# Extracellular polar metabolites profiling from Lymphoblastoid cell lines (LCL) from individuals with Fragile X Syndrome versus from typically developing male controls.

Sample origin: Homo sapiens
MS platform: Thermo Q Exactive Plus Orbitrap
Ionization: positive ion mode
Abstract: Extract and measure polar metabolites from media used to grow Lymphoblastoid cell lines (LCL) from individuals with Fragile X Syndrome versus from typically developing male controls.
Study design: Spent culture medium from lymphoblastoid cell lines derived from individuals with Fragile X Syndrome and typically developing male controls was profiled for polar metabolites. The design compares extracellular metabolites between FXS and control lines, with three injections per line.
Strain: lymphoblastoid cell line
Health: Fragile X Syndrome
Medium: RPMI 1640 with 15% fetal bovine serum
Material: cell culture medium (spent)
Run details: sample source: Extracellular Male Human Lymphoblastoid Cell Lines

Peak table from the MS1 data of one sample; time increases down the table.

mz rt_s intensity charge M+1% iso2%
144.081 359 1.8e5 - - -
151.097 359 1.3e5 - - -
166.107 359 9.1e4 - - -
200.201 359 6.7e4 - - -
114.128 360 1.1e5 - - -
177.134 360 7.3e4 - - -
151.087 360 7.3e4 - - -
201.196 360 6.2e4 - - -
684.201 360 4.9e4 - - -
157.076 362 2.3e5 - - -
189.087 362 2.0e5 - - -
115.087 362 1.3e5 - - -
137.082 362 1.2e5 - - -
175.086 362 8.0e4 - - -
201.087 362 7.8e4 - - -
121.040 362 7.7e4 - - -
124.041 362 7.3e4 - - -
198.087 362 5.6e4 - - -
213.123 362 5.3e4 - - -
170.129 362 5.1e4 - - -
155.093 362 4.6e4 - - -
502.315 363 8.6e4 - - -
236.149 363 6.1e4 - - -
168.149 363 5.3e4 - - -
220.118 363 5.1e4 - - -
106.053 363 4.9e4 - - -
132.056 363 3.8e4 - - -
146.081 365 1.2e5 - - -
117.102 365 1.0e5 - - -
200.103 365 6.2e4 - - -
193.108 365 5.4e4 - - -
525.473 365 5.1e4 - - -
186.008 365 4.5e4 - - -
184.889 365 4.3e4 - - -
758.220 365 3.9e4 - - -
258.108 366 2.8e5 - - -
167.081 366 9.1e4 - - -
174.076 366 6.0e4 - - -
161.096 366 5.2e4 - - -
205.082 366 4.4e4 - - -
241.081 366 4.0e4 - - -
89.073 366 2.9e4 - - -
147.076 368 4.0e5 - - -
160.108 368 3.2e5 - - -
112.095 368 2.4e5 - - -
119.016 368 2.1e5 - - -
100.051 368 1.7e5 - - -
169.058 368 1.5e5 - - -
708.510 368 1.3e5 - - -
220.011 368 1.2e5 - - -
186.061 368 8.7e4 - - -
169.097 368 8.2e4 - - -
169.076 368 7.7e4 - - -
298.166 368 5.9e4 - - -
101.060 368 5.5e4 - - -
221.095 368 5.1e4 - - -
250.079 368 4.9e4 - - -
182.081 368 4.6e4 - - -
342.319 368 4.6e4 - - -
154.912 368 3.8e4 - - -
130.164 368 3.7e4 - - -
186.076 369 2.6e5 - - -
199.063 369 1.5e5 - - -
186.112 369 8.6e4 - - -
241.993 369 7.0e4 - - -
152.070 369 6.6e4 - - -
185.027 369 5.9e4 - - -
98.080 369 4.0e4 - - -
211.107 369 3.4e4 - - -
113.071 370 1.5e5 - - -
267.155 370 1.1e5 - - -
215.139 370 5.8e4 - - -
240.959 370 5.4e4 - - -
142.134 370 4.3e4 - - -
200.012 370 4.2e4 - - -
113.091 370 3.9e4 - - -
150.091 370 3.1e4 - - -
178.086 372 3.1e5 - - -
266.074 372 2.8e5 - - -
222.097 372 2.4e5 - - -
244.092 372 2.1e5 - - -
263.121 372 7.3e4 - - -
148.087 372 7.1e4 - - -
128.107 372 5.5e4 - - -
245.082 372 4.6e4 - - -
192.138 372 4.1e4 - - -
234.185 372 3.2e4 - - -
144.065 373 1.3e5 - - -
126.055 373 1.1e5 - - -
87.044 373 9.7e4 - - -
156.138 373 8.3e4 - - -
399.250 373 4.1e4 - - -
173.092 373 3.5e4 - - -
157.061 375 1.5e5 - - -
185.128 375 3.1e4 - - -
230.113 376 2.1e5 - - -
120.066 376 1.0e5 - - -
149.082 376 8.4e4 - - -
246.094 376 8.4e4 - - -
339.264 376 7.1e4 - - -
157.994 376 6.5e4 - - -
177.113 376 5.9e4 - - -
165.113 376 5.2e4 - - -
295.128 376 5.1e4 - - -
153.066 376 4.9e4 - - -
144.113 376 4.7e4 - - -
214.971 376 4.3e4 - - -
181.097 376 4.0e4 - - -
162.102 376 3.5e4 - - -
150.077 378 2.2e5 - - -
224.112 378 1.5e5 - - -
144.927 378 1.2e5 - - -
124.041 378 1.0e5 - - -
87.056 378 6.3e4 - - -
129.055 378 5.9e4 - - -
216.196 378 5.0e4 - - -
388.341 378 4.9e4 - - -
263.081 378 4.6e4 - - -
133.079 379 4.8e4 - - -
127.098 379 4.6e4 - - -
165.077 379 4.3e4 - - -
131.085 381 1.3e5 - - -
168.077 381 8.8e4 - - -
226.012 381 8.6e4 - - -
217.068 381 7.6e4 - - -
142.097 381 5.0e4 - - -
367.143 381 4.9e4 - - -
194.067 381 4.8e4 - - -
136.043 381 4.5e4 - - -
121.076 381 4.4e4 - - -
150.066 381 4.0e4 - - -
112.089 381 3.8e4 - - -
232.118 381 3.6e4 - - -
181.133 381 3.3e4 - - -
88.087 381 3.1e4 - - -
261.144 382 1.2e5 - - -
205.131 382 7.4e4 - - -
227.086 382 4.5e4 - - -
188.110 382 3.9e4 - - -
267.058 383 2.9e5 - - -
115.964 383 2.3e5 - - -
152.057 383 1.8e5 - - -
125.038 383 1.2e5 - - -
153.041 383 6.0e4 - - -
218.139 383 5.1e4 - - -
212.084 383 5.0e4 - - -
227.114 383 4.7e4 - - -
116.962 383 4.2e4 - - -
216.049 383 3.7e4 - - -
137.946 383 3.3e4 - - -
74.024 385 3.4e5 - - -
162.112 385 1.3e5 - - -
197.004 385 8.6e4 - - -
166.064 385 4.4e4 - - -
218.986 385 4.1e4 - - -
240.142 385 4.0e4 - - -
86.084 385 3.8e4 - - -
117.960 386 1.0e5 - - -
158.081 386 7.0e4 - - -
174.039 386 6.7e4 - - -
188.092 386 5.1e4 - - -
141.051 386 5.0e4 - - -
214.118 386 4.3e4 - - -
203.052 386 4.1e4 - - -
184.889 386 3.2e4 - - -
127.050 388 3.4e5 - - -
116.107 388 2.8e5 - - -
178.107 388 1.0e5 - - -
139.018 388 5.7e4 - - -
88.079 388 5.2e4 - - -
170.154 388 4.2e4 - - -
161.096 388 4.1e4 - - -
213.160 388 4.1e4 - - -
280.150 388 3.5e4 - - -
158.129 389 3.4e5 - - -
140.118 389 2.0e5 - - -
273.048 389 8.0e4 - - -
216.098 389 6.8e4 - - -
220.040 389 6.0e4 - - -
150.091 389 5.0e4 - - -
186.087 389 4.5e4 - - -
145.076 389 3.3e4 - - -
175.023 391 1.6e5 - - -
267.173 391 1.5e5 - - -
198.124 391 1.1e5 - - -
110.060 391 7.6e4 - - -
405.189 391 6.3e4 - - -
184.206 391 5.2e4 - - -
212.105 391 5.1e4 - - -
200.128 391 4.1e4 - - -
140.037 391 3.5e4 - - -
111.067 391 3.2e4 - - -
122.081 392 3.6e5 - - -
217.154 392 9.2e4 - - -
89.108 392 8.5e4 - - -
222.108 392 8.2e4 - - -
202.042 392 8.0e4 - - -
103.087 392 7.3e4 - - -
184.108 392 5.5e4 - - -
260.053 392 5.4e4 - - -
226.107 392 5.3e4 - - -
255.025 392 4.9e4 - - -
293.080 392 4.7e4 - - -
186.124 392 4.5e4 - - -
111.044 392 4.1e4 - - -
180.102 392 3.3e4 - - -
162.050 394 2.8e5 - - -
291.085 394 1.5e5 - - -
313.066 394 1.3e5 - - -
138.066 394 1.1e5 - - -
221.074 394 8.8e4 - - -
258.054 394 8.4e4 - - -
231.076 394 8.3e4 - - -
216.084 394 8.2e4 - - -
113.112 394 7.3e4 - - -
315.061 394 7.3e4 - - -
175.098 394 7.0e4 - - -
452.126 394 4.9e4 - - -
198.112 394 4.8e4 - - -
138.091 394 4.2e4 - - -
320.142 394 4.0e4 - - -
159.987 394 3.8e4 - - -
163.123 394 3.6e4 - - -
256.059 395 1.9e5 - - -
118.083 395 1.6e5 - - -
159.113 395 1.5e5 - - -
112.100 395 1.4e5 - - -
182.085 395 8.7e4 - - -
417.376 395 6.5e4 - - -
150.112 395 5.3e4 - - -
162.907 395 5.1e4 - - -
188.129 395 4.4e4 - - -
181.108 395 4.2e4 - - -
181.097 395 3.5e4 - - -
166.134 395 3.3e4 - - -
284.196 396 2.5e5 1 21 -
163.133 396 6.0e4 - - -
109.101 396 4.3e4 - - -
269.211 396 3.8e4 - - -
185.128 396 3.6e4 - - -
149.071 396 3.5e4 - - -
181.014 398 7.2e4 - - -
107.061 398 6.0e4 - - -
146.092 398 5.1e4 - - -
169.072 398 4.8e4 - - -
358.233 398 4.4e4 - - -
170.129 398 4.1e4 - - -
197.128 398 3.4e4 - - -
155.081 399 1.5e5 - - -
310.176 399 1.2e5 - - -
616.175 399 8.2e4 - - -
155.118 399 7.8e4 - - -
311.051 399 7.2e4 - - -
142.142 399 6.5e4 - - -
146.154 399 6.4e4 - - -
195.113 399 5.1e4 - - -
220.133 399 5.0e4 - - -
153.066 399 3.9e4 - - -
212.212 401 5.0e4 - - -
154.134 402 8.2e4 - - -
210.196 402 6.9e4 - - -
327.158 404 1.5e5 - - -
126.128 404 1.1e5 - - -
337.178 406 2.9e5 - - -
79.042 406 2.8e5 - - -
390.148 406 1.8e5 - - -
363.056 406 1.4e5 - - -
158.100 406 1.3e5 - - -
220.093 406 1.3e5 - - -
253.115 406 1.3e5 - - -
297.079 406 1.1e5 - - -
145.097 406 1.0e5 - - -
152.082 408 2.4e5 - - -
231.134 408 1.7e5 - - -
575.129 408 1.6e5 - - -
403.425 408 1.6e5 - - -
97.056 408 8.2e4 - - -
254.043 409 2.4e5 - - -
199.015 409 1.8e5 - - -
311.030 409 1.8e5 - - -
289.048 409 1.7e5 - - -
402.116 409 1.7e5 - - -
252.048 409 1.3e5 - - -
98.060 411 2.9e5 - - -
133.061 411 2.5e5 - - -
185.103 411 1.8e5 - - -
169.017 411 1.7e5 - - -
142.086 411 1.6e5 - - -
294.129 411 1.5e5 - - -
353.063 411 1.3e5 - - -
141.983 411 1.2e5 - - -
180.138 411 8.8e4 - - -
211.105 412 2.4e5 - - -
244.097 412 2.2e5 - - -
192.074 412 1.6e5 - - -
375.045 412 1.3e5 - - -
200.184 412 1.2e5 - - -
95.049 414 3.0e5 - - -
126.103 414 2.4e5 - - -
70.068 414 2.3e5 - - -
121.065 414 1.6e5 - - -
171.138 414 1.1e5 - - -
143.118 414 1.0e5 - - -
143.081 415 3.6e5 - - -
118.065 415 2.8e5 - - -
115.050 415 1.8e5 - - -
128.082 415 1.5e5 - - -
171.090 415 1.1e5 - - -
273.108 416 2.4e5 - - -
445.164 416 2.0e5 - - -
126.091 416 1.9e5 - - -
283.132 416 1.7e5 - - -
188.107 416 1.1e5 - - -
90.055 416 9.4e4 - - -
168.065 416 6.2e4 - - -
137.079 418 2.8e5 - - -
277.089 418 2.8e5 - - -
183.078 418 1.2e5 - - -
164.092 418 1.1e5 - - -
228.232 418 8.1e4 - - -
148.047 418 7.6e4 - - -
215.139 418 7.5e4 - - -
182.092 418 6.5e4 - - -
186.112 418 5.0e4 - - -
320.053 418 4.9e4 - - -
175.119 419 7.1e4 - - -
202.107 419 7.1e4 - - -
223.049 419 6.4e4 - - -
428.275 421 9.0e4 - - -
160.984 421 7.1e4 - - -
111.020 421 7.0e4 - - -
163.098 421 6.8e4 - - -
616.175 421 3.5e4 - - -
164.067 422 2.9e5 - - -
134.081 422 1.9e5 - - -
144.927 422 7.2e4 - - -
141.051 422 6.8e4 - - -
259.190 422 6.5e4 - - -
709.513 422 6.3e4 - - -
173.165 422 6.2e4 - - -
129.139 422 6.1e4 - - -
213.123 422 5.5e4 - - -
212.084 422 4.6e4 - - -
248.027 422 4.4e4 - - -
290.159 422 4.4e4 - - -
194.045 422 4.2e4 - - -
128.954 424 3.4e5 - - -
139.087 424 8.4e4 - - -
139.018 424 6.7e4 - - -
134.060 424 4.9e4 - - -
200.012 424 3.9e4 - - -
287.080 425 3.3e5 - - -
136.087 425 1.1e5 - - -
89.108 425 9.5e4 - - -
81.070 425 5.7e4 - - -
157.994 425 5.4e4 - - -
184.206 425 4.8e4 - - -
304.299 425 3.9e4 - - -
81.058 425 3.9e4 - - -
166.134 425 3.8e4 - - -
283.122 425 3.7e4 - - -
139.988 427 2.5e5 - - -
181.008 427 1.4e5 - - -
233.063 427 1.3e5 - - -
160.108 427 1.2e5 - - -
126.128 427 9.3e4 - - -
261.120 427 8.0e4 - - -
225.098 427 7.2e4 - - -
177.051 427 6.9e4 - - -
260.073 427 6.5e4 - - -
72.045 427 5.7e4 - - -
137.071 427 5.7e4 - - -
133.133 427 4.4e4 - - -
132.077 427 3.9e4 - - -
413.083 428 1.8e5 - - -
165.051 428 1.2e5 - - -
161.092 428 1.0e5 - - -
281.030 428 6.6e4 - - -
162.091 428 6.4e4 - - -
190.050 428 6.4e4 - - -
97.040 428 6.2e4 - - -
178.107 428 6.2e4 - - -
278.016 428 4.8e4 - - -
134.071 428 4.7e4 - - -
133.105 429 7.8e4 - - -
262.128 429 5.9e4 - - -
150.091 429 5.9e4 - - -
151.086 429 5.8e4 - - -
339.264 429 5.4e4 - - -
216.123 429 5.4e4 - - -
236.149 429 5.4e4 - - -
684.201 429 4.6e4 - - -
188.092 429 4.4e4 - - -
168.102 429 4.1e4 - - -
103.087 429 3.8e4 - - -
174.149 429 3.5e4 - - -
162.104 431 3.1e5 - - -
267.173 431 1.7e5 - - -
198.112 431 1.4e5 - - -
708.510 431 9.7e4 - - -
